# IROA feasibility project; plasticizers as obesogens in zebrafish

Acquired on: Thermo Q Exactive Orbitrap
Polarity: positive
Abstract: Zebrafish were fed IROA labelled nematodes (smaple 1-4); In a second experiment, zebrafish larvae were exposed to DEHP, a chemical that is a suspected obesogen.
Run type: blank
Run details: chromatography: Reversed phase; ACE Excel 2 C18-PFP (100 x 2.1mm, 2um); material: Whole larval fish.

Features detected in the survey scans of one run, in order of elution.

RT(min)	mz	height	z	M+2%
0.66	278.893	8.4e4	-	-
0.66	115.037	5.3e4	-	-
0.66	193.131	1.3e5	-	-
0.66	78.032	7.9e4	-	-
0.66	414.849	2.9e5	-	-
0.66	598.755	2.8e5	-	-
0.66	730.732	2.5e5	-	-
0.66	666.740	2.4e5	-	-
0.66	724.698	2.4e5	-	-
0.66	608.780	1.8e5	-	-
0.66	482.837	1.4e5	-	-
0.66	220.924	1.1e5	-	-
0.67	780.658	3.0e5	-	-
0.67	652.719	2.9e5	-	-
0.67	782.657	2.2e5	-	-
0.67	720.705	2.0e5	-	-
0.67	710.679	1.7e5	-	-
0.67	838.615	1.6e5	-	-
0.67	532.761	1.3e5	-	-
0.67	778.666	1.1e5	-	-
0.67	406.818	1.0e5	-	-
0.67	896.576	9.6e4	-	-
0.67	772.630	3.1e5	-	-
0.67	760.604	3.1e5	-	-
0.67	762.596	3.1e5	-	-
0.67	770.629	2.8e5	-	-
0.67	820.562	2.6e5	-	-
0.67	580.690	2.6e5	-	-
0.67	642.691	2.3e5	-	-
0.67	830.587	2.3e5	-	-
0.67	522.732	2.2e5	-	-
0.67	818.563	2.1e5	-	-
0.67	648.681	2.0e5	-	-
0.67	828.593	1.9e5	-	-
0.67	764.596	1.9e5	-	-
0.67	700.642	1.8e5	-	-
0.67	706.639	1.7e5	-	-
0.67	774.630	1.6e5	-	-
0.67	177.061	1.5e5	-	-
0.67	888.547	1.5e5	-	-
0.67	590.718	1.3e5	-	-
0.67	890.545	1.3e5	-	-
0.67	832.587	1.3e5	-	-
0.67	641.669	1.3e5	-	-
0.67	635.655	1.2e5	-	-
0.67	758.599	1.1e5	-	-
0.67	699.628	1.1e5	-	-
0.67	946.506	1.1e5	-	-
0.67	766.599	9.3e4	-	-
0.67	125.032	7.1e4	-	-
0.67	732.616	6.2e4	-	-
0.67	208.809	5.5e4	-	-
0.67	524.732	4.9e4	-	-
0.67	396.789	3.3e5	-	-
0.67	752.569	3.2e5	-	-
0.67	754.569	3.0e5	-	-
0.67	750.577	2.9e5	-	-
0.67	638.649	2.7e5	-	-
0.67	812.530	2.3e5	-	-
0.67	632.666	2.1e5	-	-
0.67	878.521	1.7e5	-	-
0.67	880.511	1.4e5	-	-
0.67	690.620	1.4e5	-	-
0.67	722.595	1.3e5	-	-
0.67	870.486	1.3e5	-	-
0.67	936.474	1.2e5	-	-
0.67	748.572	1.1e5	-	-
0.67	338.830	1.0e5	-	-
0.67	938.476	1.0e5	-	-
0.67	689.598	9.8e4	-	-
0.67	267.852	9.5e4	-	-
0.67	728.608	9.1e4	-	-
0.67	456.744	5.7e4	-	-
0.67	808.540	1.8e5	-	-
0.67	928.443	1.3e5	-	-
0.67	514.704	1.1e5	-	-
0.67	719.575	1.1e5	1	-
0.67	631.637	1.1e5	-	-
0.67	872.487	9.9e4	-	-
0.67	996.424	7.8e4	-	-
0.67	998.426	5.5e4	-	-
0.67	984.406	4.6e4	-	-
0.68	810.535	2.9e5	-	-
0.68	270.844	2.5e5	-	-
0.68	804.494	2.3e5	-	-
0.68	622.636	1.9e5	-	-
0.68	868.491	1.5e5	-	-
0.68	572.658	1.4e5	-	-
0.68	630.616	1.4e5	-	-
0.68	814.520	1.4e5	-	-
0.68	756.567	1.3e5	-	-
0.68	866.481	1.1e5	-	-
0.68	924.440	1.0e5	-	-
0.68	986.405	9.6e4	-	-
0.68	930.442	9.6e4	-	-
0.68	718.577	9.3e4	-	-
0.68	926.443	7.9e4	-	-
0.68	564.627	7.3e4	-	-
0.68	772.516	6.5e4	-	-
0.68	672.560	3.3e5	-	-
